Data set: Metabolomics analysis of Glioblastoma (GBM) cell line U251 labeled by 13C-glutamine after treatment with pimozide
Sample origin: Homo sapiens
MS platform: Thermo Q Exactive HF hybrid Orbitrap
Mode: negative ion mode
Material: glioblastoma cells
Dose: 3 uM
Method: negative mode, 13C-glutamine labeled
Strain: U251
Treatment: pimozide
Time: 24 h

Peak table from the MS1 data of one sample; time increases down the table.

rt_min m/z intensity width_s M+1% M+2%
1.56 218.066 2.2e5 6 - -
1.56 261.892 1.9e5 2 - -
1.56 420.021 3.2e5 2 - -
1.56 456.066 2.0e5 1 - -
1.56 177.022 2.0e5 2 - -
1.56 232.010 1.8e5 7 - -
1.56 380.003 1.7e6 2 11 34
1.56 194.030 1.2e6 2 - -
1.56 390.031 6.7e5 2 - -
1.56 437.961 4.1e5 2 - -
1.56 439.959 2.7e5 2 - -
1.56 204.088 2.6e5 2 - -
1.56 257.879 2.1e5 2 - -
1.56 196.036 1.7e6 2 7 -
1.56 173.009 2.8e5 2 - -
1.57 304.034 1.4e6 2 10 -
1.57 128.010 2.8e5 2 - -
1.57 361.993 2.7e5 1 - -
1.57 173.057 2.0e5 2 - -
1.57 449.006 1.9e5 4 - -
1.58 545.979 2.9e5 3 - -
1.58 448.004 1.3e6 2 - -
1.58 494.009 4.3e5 3 - -
1.58 507.956 3.6e5 3 - -
1.58 515.991 2.9e5 3 - -
1.58 177.040 2.6e5 2 - -
1.58 158.046 1.9e5 2 - -
1.58 238.094 6.5e5 1 - -
1.58 233.077 3.6e5 2 - -
1.59 211.001 9.4e5 2 4 -
1.59 161.039 3.1e5 2 - -
1.59 563.917 2.8e5 3 - -
1.59 157.025 3.4e5 2 - -
1.59 126.020 1.2e6 2 6 -
1.59 201.989 2.7e5 2 - -
1.59 178.073 4.6e5 2 - -
1.60 149.047 7.9e5 2 - -
1.60 128.960 6.8e5 15 - -
1.60 131.036 3.5e5 2 - -
1.60 125.873 1.9e5 3 - -
1.60 318.094 4.6e5 2 14 -
1.60 304.115 1.1e6 2 14 -
1.60 180.041 6.0e5 2 7 -
1.60 134.009 3.3e5 3 - -
1.60 266.803 3.1e5 5 - -
1.60 309.131 3.0e5 1 - -
1.60 326.096 2.7e5 2 - -
1.60 231.003 2.6e5 7 - -
1.60 136.863 2.5e5 6 - -
1.61 268.800 4.9e5 6 - -
1.61 170.944 3.7e5 7 - -
1.61 248.960 2.7e5 7 - -
1.61 115.999 1.9e5 2 - -
1.61 272.842 1.8e5 3 - -
1.61 166.833 5.2e5 3 8 15
1.61 228.903 2.6e5 5 - -
1.61 218.874 1.8e5 5 - -
1.61 220.871 1.8e5 4 - -
1.61 158.847 9.5e5 3 - -
1.61 210.842 3.6e5 6 - -
1.61 214.884 2.5e5 6 - -
1.61 171.077 2.1e5 1 - -
1.61 180.973 6.0e5 14 - -
1.61 193.816 4.2e5 3 - -
1.61 270.798 3.2e5 6 - -
1.61 208.845 2.8e5 6 - -
1.62 201.802 8.0e5 4 - -
1.62 134.865 6.7e5 7 - -
1.62 205.840 5.8e5 3 - -
1.62 376.100 3.4e5 1 9 -
1.62 238.931 3.1e5 7 - -
1.62 163.025 2.9e5 1 - -
1.62 154.881 2.8e5 6 - -
1.62 255.822 1.9e5 2 - -
1.62 278.829 1.8e5 5 - -
1.62 132.868 7.0e5 7 - -
1.62 207.837 5.9e5 3 - -
1.62 209.834 2.0e5 3 - -
1.62 239.065 6.9e5 2 11 -
1.62 297.023 2.2e5 2 - -
1.63 130.015 2.9e5 2 - -
1.63 306.887 3.1e5 1 - -
1.63 274.092 2.0e5 1 - -
1.63 252.110 9.4e5 1 - -
1.63 270.910 8.3e5 1 - -
1.63 247.093 6.0e5 1 - -
1.63 272.907 5.6e5 1 8 13
1.63 321.918 3.3e5 1 - -
1.63 319.921 3.1e5 1 - -
1.63 308.884 2.7e5 1 - -
1.63 248.070 1.9e5 1 - -
1.64 261.963 1.2e6 1 - -
1.64 147.043 3.4e5 1 - -
1.64 315.080 1.4e6 1 11 -
1.64 74.025 1.3e6 2 - -
1.64 263.960 8.2e5 1 - -
1.64 266.005 6.4e5 1 - -
1.64 282.020 4.5e5 1 - -
1.64 271.990 4.0e5 1 - -
1.64 244.022 4.0e5 2 - -
